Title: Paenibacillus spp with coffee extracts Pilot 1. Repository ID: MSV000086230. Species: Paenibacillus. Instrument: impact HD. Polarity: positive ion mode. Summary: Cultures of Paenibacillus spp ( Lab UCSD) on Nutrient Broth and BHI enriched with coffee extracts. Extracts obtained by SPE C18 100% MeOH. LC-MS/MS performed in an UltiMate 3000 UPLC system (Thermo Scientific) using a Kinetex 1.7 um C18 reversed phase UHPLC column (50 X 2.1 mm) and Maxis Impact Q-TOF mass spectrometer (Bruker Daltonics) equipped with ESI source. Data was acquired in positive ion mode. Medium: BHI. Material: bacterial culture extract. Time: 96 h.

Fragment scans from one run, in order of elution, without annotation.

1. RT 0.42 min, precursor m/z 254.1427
m/z	relative abundance
70.021	5
98.022	15
122.062	5
125.037	31
154.044	3
167.090	36
168.092	2
194.105	4
195.088	100
196.091	8
197.102	3
254.143	5

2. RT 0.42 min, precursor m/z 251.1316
m/z	relative abundance
70.020	5
82.010	8
83.019	6
86.056	5
93.005	7
95.021	6
98.021	13
110.035	95
111.039	5
120.047	9
125.037	24
166.032	8
167.090	32
178.108	29
195.088	100
196.092	6
223.135	5
251.131	14

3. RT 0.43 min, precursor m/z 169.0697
m/z	relative abundance
76.997	3
77.999	5
79.012	3
80.015	5
91.014	7
92.018	10
93.031	5
94.034	8
95.011	3
96.013	2
103.017	42
104.020	95
105.009	3
105.024	4
119.034	3
120.046	34
121.050	100
122.053	6

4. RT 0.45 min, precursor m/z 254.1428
m/z	relative abundance
70.021	3
98.022	11
110.035	3
122.062	3
125.037	22
154.045	2
167.090	33
168.093	3
169.106	4
194.104	6
195.088	100
196.091	8
197.104	5
254.143	6

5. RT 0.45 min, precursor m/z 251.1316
m/z	relative abundance
82.011	5
83.019	6
86.056	4
93.005	6
95.022	4
98.022	11
110.035	84
120.046	27
122.062	4
125.037	20
130.970	5
166.033	8
166.059	4
167.090	35
178.107	19
195.088	100
196.090	7
251.130	7

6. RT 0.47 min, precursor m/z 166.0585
m/z	relative abundance
76.996	6
79.012	5
91.015	12
93.031	8
95.010	3
102.009	2
103.017	100
104.021	8
105.008	3
118.031	2
119.039	3
120.046	92
121.050	7

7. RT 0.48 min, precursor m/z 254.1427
m/z	relative abundance
70.020	2
98.022	12
98.938	2
110.035	5
122.062	3
124.078	2
125.037	24
132.925	3
154.044	4
167.090	32
168.093	2
169.105	5
194.104	6
195.088	100
196.092	8
197.104	7
254.143	5

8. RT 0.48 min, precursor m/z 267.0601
m/z	relative abundance
93.032	4
98.937	77
100.037	21
103.016	17
116.950	31
120.046	100
121.050	13
130.970	4
134.964	13
144.977	4
166.058	19
169.070	5
175.093	5
176.029	13
203.053	7
211.087	4
227.020	4
261.055	6

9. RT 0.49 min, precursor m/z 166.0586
m/z	relative abundance
76.996	6
79.012	7
91.015	12
93.030	9
95.010	3
102.008	2
103.017	100
104.020	8
105.007	3
107.012	3
118.030	3
119.037	2
120.046	85
121.049	7

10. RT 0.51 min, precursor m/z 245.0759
m/z	relative abundance
70.021	8
98.021	6
98.938	7
102.932	5
103.018	4
110.037	3
116.950	3
120.047	20
121.047	3
124.051	3
125.037	49
126.041	3
153.073	12
154.046	14
169.069	4
172.086	7
181.071	100
182.075	9

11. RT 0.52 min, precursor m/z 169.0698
m/z	relative abundance
70.021	100
72.001	27
91.016	3
96.042	17
98.021	35
98.938	4
104.017	5
120.044	7
121.050	9
124.043	7
134.030	6
139.089	7
141.070	5
152.040	5
154.047	3
167.052	4
169.069	29

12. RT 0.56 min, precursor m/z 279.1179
m/z	relative abundance
70.021	11
91.014	27
98.937	100
116.036	32
116.951	41
119.014	29
134.965	18
136.043	91
137.045	6
147.015	4
152.976	6
158.969	8
176.981	6
191.062	13
194.991	6
204.067	4
205.076	4
233.114	6
